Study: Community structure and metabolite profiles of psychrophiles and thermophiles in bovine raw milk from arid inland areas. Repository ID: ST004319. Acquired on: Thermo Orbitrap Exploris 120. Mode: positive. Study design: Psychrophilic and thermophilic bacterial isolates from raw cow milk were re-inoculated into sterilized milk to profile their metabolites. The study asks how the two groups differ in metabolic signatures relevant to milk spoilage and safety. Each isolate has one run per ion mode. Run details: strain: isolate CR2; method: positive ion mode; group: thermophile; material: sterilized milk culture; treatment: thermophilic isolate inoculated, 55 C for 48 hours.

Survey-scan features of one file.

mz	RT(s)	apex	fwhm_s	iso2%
255.159	331	7.8e4	3	-
329.317	331	6.3e4	3	-
302.269	331	4.6e5	3	-
313.238	331	8.8e4	6	-
346.332	332	3.9e5	2	-
847.299	332	6.5e4	3	-
687.248	332	5.9e4	3	-
228.269	332	9.0e4	3	-
179.107	332	8.3e4	3	-
430.653	332	7.9e4	7	-
665.267	332	7.7e4	3	-
323.744	332	7.5e4	7	-
255.066	332	2.0e5	2	-
847.499	332	6.1e4	2	-
279.232	333	1.8e5	4	-
390.358	333	1.0e5	2	-
327.106	333	9.4e4	3	-
453.369	333	6.4e4	2	-
617.421	333	6.2e4	2	-
297.243	333	1.4e5	4	-
429.223	333	7.5e4	4	-
156.991	334	1.4e5	45	-
425.244	334	9.0e4	5	-
580.362	334	3.6e5	16	-
225.149	334	2.0e5	3	-
112.520	334	1.2e5	5	-
403.294	334	7.9e4	2	-
483.196	334	7.9e4	2	-
297.076	334	2.7e5	2	-
319.058	334	1.7e5	3	-
285.076	334	1.6e5	2	-
307.190	334	1.5e5	3	-
235.206	334	8.5e4	3	-
271.227	335	5.2e5	2	-
253.217	335	2.0e5	2	-
214.253	335	1.4e5	3	-
289.180	335	7.7e4	3	-
416.156	335	6.1e4	3	-
289.238	335	5.7e4	2	-
433.182	335	4.9e5	3	-
315.087	335	2.0e5	2	-
384.129	335	6.1e4	2	-
438.138	336	5.8e5	3	-
297.168	336	2.6e5	3	-
461.213	336	2.1e5	3	-
207.018	336	1.3e5	42	-
275.186	336	1.3e5	3	-
385.350	336	5.9e4	16	-
483.328	336	6.8e4	17	-
302.269	336	3.9e5	3	-
277.217	336	2.7e5	3	-
294.280	336	1.9e5	3	-
437.288	336	1.6e5	16	-
429.191	336	7.8e4	2	-
485.113	337	1.2e5	12	-
447.202	337	7.0e4	2	-
672.468	337	6.0e4	13	-
351.215	337	5.8e4	3	-
666.507	337	5.7e4	7	-
364.267	337	3.3e5	2	-
623.918	337	2.8e5	2	-
461.160	337	1.1e5	2	-
330.301	337	1.1e5	4	-
323.129	337	9.3e4	3	-
708.511	337	8.3e4	3	-
264.194	337	1.5e5	4	-
265.105	337	1.4e5	2	-
249.206	337	9.2e4	4	-
101.011	337	6.8e4	3	-
100.513	337	1.4e5	3	-
162.968	337	1.1e5	32	-
517.356	337	9.7e4	2	-
594.159	337	7.3e4	9	-
139.988	338	3.3e5	56	-
724.592	338	2.6e5	3	-
624.420	338	2.0e5	3	-
360.329	338	1.0e5	7	-
565.183	338	9.0e4	3	-
344.280	338	8.1e4	3	-
440.207	338	7.6e4	3	-
366.210	338	6.8e4	2	-
523.292	338	6.4e4	3	-
344.316	338	6.2e4	4	-
271.189	338	4.3e5	3	-
116.962	338	2.5e5	38	-
300.326	338	1.8e5	3	-
112.021	338	1.7e5	3	-
277.180	338	1.1e5	3	-
262.253	338	1.1e5	4	-
276.204	338	9.9e4	3	-
397.332	338	7.8e4	2	-
224.107	338	7.0e4	5	-
180.066	338	6.9e4	3	-
398.843	338	6.6e4	4	-
422.197	338	6.2e4	3	-
311.222	338	5.0e5	3	-
433.353	338	2.9e5	2	-
343.210	338	1.4e5	3	-
323.493	338	1.4e5	3	-
596.384	338	8.2e4	13	-
241.144	338	7.4e4	2	-
429.089	338	7.2e4	4	-
144.066	338	7.2e4	6	-
499.215	338	6.9e4	2	-
426.229	338	6.1e4	2	-
300.290	339	4.3e5	3	-
333.204	339	3.2e5	4	-
242.212	339	2.4e5	4	-
184.002	339	9.4e4	36	-
639.621	339	9.0e4	1	-
594.313	339	7.9e4	4	-
425.244	339	7.6e4	4	-
629.384	339	6.6e4	3	-
184.486	339	6.4e4	6	-
171.993	339	6.3e4	8	-
103.956	339	6.1e4	13	-
184.986	339	3.8e5	55	-
282.279	339	2.7e5	4	-
186.981	339	1.8e5	37	-
141.983	339	1.6e5	29	-
286.274	339	1.4e5	3	-
549.255	339	1.4e5	2	-
140.986	339	1.1e5	15	-
394.288	339	1.1e5	2	-
393.619	339	9.4e4	6	-
290.140	339	7.7e4	5	-
298.274	339	7.2e4	5	-
455.334	339	7.0e4	3	-
693.525	339	6.5e4	11	-
100.510	339	5.8e5	24	-
566.281	339	3.1e5	2	-
119.014	339	2.3e5	35	-
544.338	339	1.7e5	5	-
360.615	339	1.0e5	4	-
165.991	339	9.6e4	41	-
445.121	339	7.9e4	15	-
288.642	339	7.3e4	6	-
112.520	339	1.3e5	5	-
129.102	339	5.9e4	3	-
519.822	340	3.8e5	2	-
463.131	340	1.1e5	11	-
438.138	340	7.2e4	2	-
323.744	340	6.6e4	2	-
415.212	340	4.2e5	2	-
226.123	340	4.1e5	2	-
460.270	340	1.4e5	2	-
322.274	340	9.4e4	4	-
687.202	340	6.3e4	2	-
342.300	340	2.3e5	2	-
254.212	340	9.7e4	2	-
405.264	340	7.5e4	2	-
679.283	340	6.4e4	2	-
423.275	341	1.3e5	3	-
276.194	341	1.2e5	2	-
524.362	341	1.5e5	12	-
351.338	341	8.4e4	2	-
201.196	341	8.3e4	1	-
119.528	341	5.9e4	12	-
221.994	341	5.8e4	3	-
595.381	341	3.1e5	12	-
113.017	341	2.7e5	28	-
425.197	341	1.8e5	8	-
317.349	341	1.4e5	2	-
208.016	341	1.3e5	18	-
317.344	341	9.5e4	2	-
207.138	341	8.4e4	4	-
572.372	341	8.0e4	10	-
298.311	341	6.6e4	3	-
316.366	341	6.5e4	2	-
412.306	342	3.4e5	3	-
316.352	342	2.9e5	3	-
307.190	342	9.4e4	5	-
639.622	342	8.3e4	1	-
253.180	342	8.1e4	15	-
522.330	342	7.5e4	1	-
144.957	342	2.2e5	37	-
316.284	342	1.3e5	3	-
267.196	342	1.1e5	3	-
599.410	342	1.1e5	3	-
343.333	342	9.9e4	3	-
104.107	342	8.0e4	5	-
113.035	342	7.6e4	12	-
172.956	342	7.1e4	4	-
378.943	342	6.3e4	1	-
566.332	342	4.7e5	2	-
384.311	342	3.9e5	3	-
544.351	342	3.7e5	2	16
978.770	342	1.4e5	3	-
703.503	342	1.3e5	3	-
228.269	342	1.1e5	9	-
166.989	342	1.0e5	3	-
177.128	342	8.1e4	5	-
199.015	342	7.7e4	13	-
337.236	342	6.0e4	10	-
143.959	342	6.0e4	12	-
275.201	342	4.4e5	4	-
345.939	342	4.3e5	9	-
434.320	342	2.4e5	3	-
382.330	342	2.3e5	2	-
602.392	342	1.1e5	2	-
258.194	342	1.1e5	2	-
767.615	342	1.1e5	3	-
624.374	342	8.8e4	2	-
255.159	342	8.1e4	3	-
261.222	342	8.0e4	2	-
367.651	342	8.0e4	2	-
328.248	342	6.3e4	5	-
371.102	342	6.3e4	16	-
134.973	342	6.3e4	31	-
353.269	343	3.6e5	3	-
257.190	343	3.4e5	2	-
286.311	343	3.2e5	3	-
694.401	343	2.6e5	2	-
497.311	343	1.2e5	3	-
140.996	343	7.7e4	20	-
677.375	343	7.7e4	2	-
616.359	343	7.6e4	13	-
315.087	343	6.6e4	2	-
335.259	343	5.7e4	3	-
295.227	343	3.6e5	8	-
699.357	343	2.2e5	3	-
350.046	343	1.8e5	3	-
130.522	343	1.4e5	11	-
330.337	343	1.0e5	3	-
659.364	343	8.8e4	4	-
285.076	343	1.1e5	3	-
299.201	343	7.9e4	5	-
365.173	343	7.0e4	4	-
235.133	343	5.9e4	5	-
317.102	344	1.7e5	3	-
352.043	344	8.9e4	3	-
679.562	344	6.3e4	2	-
177.055	344	1.1e5	2	-
304.300	344	5.5e5	2	-
492.294	344	2.0e5	2	-
291.196	344	1.6e5	4	-
317.136	344	1.3e5	3	-
112.520	344	1.1e5	3	-
319.227	344	9.5e4	5	-
428.389	344	8.4e4	2	-
271.144	344	7.7e4	2	-
223.097	344	7.1e4	4	-
441.174	344	6.2e4	2	-
302.306	344	4.9e5	3	-
517.903	344	1.9e5	6	-
224.989	344	8.4e4	19	-
297.168	345	3.7e5	3	-
331.003	345	2.1e5	3	-
311.186	345	1.8e5	3	-
326.306	345	1.1e5	3	-
252.997	345	8.7e4	4	-
470.259	345	8.0e4	3	-
175.955	345	6.3e4	30	-
263.082	345	6.2e4	2	-
242.285	345	1.4e5	6	-
251.000	345	1.2e5	4	-
760.221	345	6.2e4	8	-
447.198	346	3.5e5	3	-
452.153	346	3.3e5	3	-
695.431	346	2.6e5	24	-
473.318	346	1.3e5	56	-
475.229	346	1.3e5	3	-
256.300	346	1.0e5	6	-
219.138	346	1.6e5	3	-
551.299	346	9.2e4	2	-
181.086	346	6.0e4	2	-
296.295	346	1.3e5	2	-
511.306	346	9.6e4	2	-
389.231	346	7.2e4	4	-
167.107	347	7.3e4	7	-
286.311	347	4.0e5	2	-
338.267	347	1.1e5	2	-
407.332	347	6.7e4	8	-
185.984	347	5.3e5	53	-
365.317	347	3.1e5	2	-
300.326	347	1.8e5	2	-
544.338	347	1.3e5	11	-
429.089	347	6.8e4	5	-
122.097	347	6.0e4	13	-
374.363	348	1.8e5	3	-
237.606	348	1.3e5	2	-
407.302	348	1.1e5	2	-
361.236	348	8.2e4	8	-
428.361	348	7.8e4	12	-
419.302	348	5.3e5	2	-
563.185	348	3.2e5	3	-
358.332	348	2.4e5	2	-
796.570	348	2.1e5	2	-
317.211	348	1.8e5	4	-
112.520	348	1.3e5	2	-
696.435	348	1.2e5	23	-
101.509	348	1.1e5	2	-
380.256	348	6.3e4	4	-
409.347	348	5.9e4	6	-
423.275	348	5.8e4	4	-
699.356	348	3.0e5	3	-
751.512	348	1.7e5	2	-
414.216	348	1.5e5	2	-
387.194	348	1.4e5	2	-
261.222	348	7.9e4	3	-
237.107	348	6.6e4	2	-
244.191	348	6.5e4	25	-
449.349	348	6.4e4	2	-
353.269	348	4.7e5	3	-
694.401	348	2.4e5	3	-
476.324	348	9.9e4	3	-
409.176	348	9.4e4	2	-
586.261	348	8.8e4	3	-
557.562	348	6.6e4	4	-
399.850	348	6.2e4	5	-
367.650	348	5.9e4	1	-
558.230	349	1.4e5	3	-
454.369	349	1.2e5	2	-
744.554	349	9.6e4	14	-
279.285	349	1.3e5	6	-
680.349	349	9.4e4	2	-
426.228	349	8.1e4	3	-
259.154	349	7.5e4	1	-
255.196	349	6.9e4	3	-
313.238	349	6.2e4	6	-
427.358	349	1.9e5	13	-
369.152	349	1.1e5	2	-
277.178	349	1.0e5	4	-
635.291	349	9.6e4	3	-
594.280	349	9.3e4	18	-
585.253	349	7.5e4	2	-
347.171	350	1.7e5	2	-
338.306	350	8.1e4	3	-
144.066	350	5.9e4	13	-
344.316	350	4.3e5	3	-
652.318	350	2.7e5	3	-
209.154	350	1.9e5	3	-
132.531	350	1.2e5	7	-
495.298	350	9.7e4	4	-
315.087	350	8.9e4	2	-
446.730	350	8.2e4	16	-
362.268	350	7.1e4	3	-
364.322	350	3.7e5	2	-
328.322	350	1.1e5	4	-
398.326	350	8.7e4	4	-
555.295	351	1.3e5	8	-
554.273	351	1.2e5	3	-
135.080	351	2.3e5	1	-
672.427	351	1.0e5	3	-
409.346	351	5.9e4	9	-
295.118	351	2.5e5	2	-
458.254	351	2.3e5	3	-
119.083	351	2.0e5	3	-
450.291	351	1.6e5	2	-
430.353	351	1.4e5	3	-
256.583	351	1.3e5	3	-
299.149	351	1.0e5	2	-
165.076	351	9.7e4	3	-
114.017	351	7.8e4	17	-
573.304	351	7.7e4	10	-
823.455	351	7.3e4	2	-
255.583	351	7.0e4	2	-
901.369	351	6.7e4	1	-
483.251	351	6.6e4	1	-
532.292	351	6.6e4	2	-
424.232	351	6.3e4	9	-
518.136	351	6.1e4	2	-
519.326	351	6.0e4	3	-
202.180	351	5.7e4	14	-
281.139	352	4.9e5	2	-
119.086	352	4.6e5	2	-
397.202	352	2.8e5	3	-
131.534	352	2.6e5	33	-
867.373	352	2.2e5	2	-
593.277	352	2.1e5	14	-
473.266	352	1.7e5	4	-
446.255	352	1.6e5	3	-
300.327	352	1.6e5	2	-
515.276	352	1.5e5	3	-
257.082	352	1.3e5	2	-
236.569	352	1.0e5	2	-
372.348	352	9.9e4	3	-
298.311	352	8.0e4	2	-
648.424	352	8.0e4	14	-
236.070	352	7.8e4	2	-
724.441	352	7.6e4	18	-
595.285	352	6.8e4	5	-
719.542	352	6.6e4	8	-
701.460	352	6.5e4	2	-
488.301	352	6.2e4	3	-
650.335	352	6.0e4	2	-
744.542	352	4.7e5	2	-
279.232	352	2.9e5	3	-
100.014	352	8.6e4	14	-
235.069	352	7.3e4	2	-
430.376	352	5.7e4	3	-
309.207	352	3.2e5	3	-
297.243	352	2.0e5	9	-
306.243	352	1.2e5	3	-
558.366	352	1.1e5	3	-
383.304	352	6.7e4	2	-
723.442	352	1.2e5	2	-
352.319	352	1.2e5	3	-
340.250	352	1.0e5	3	-
611.394	352	7.9e4	2	-
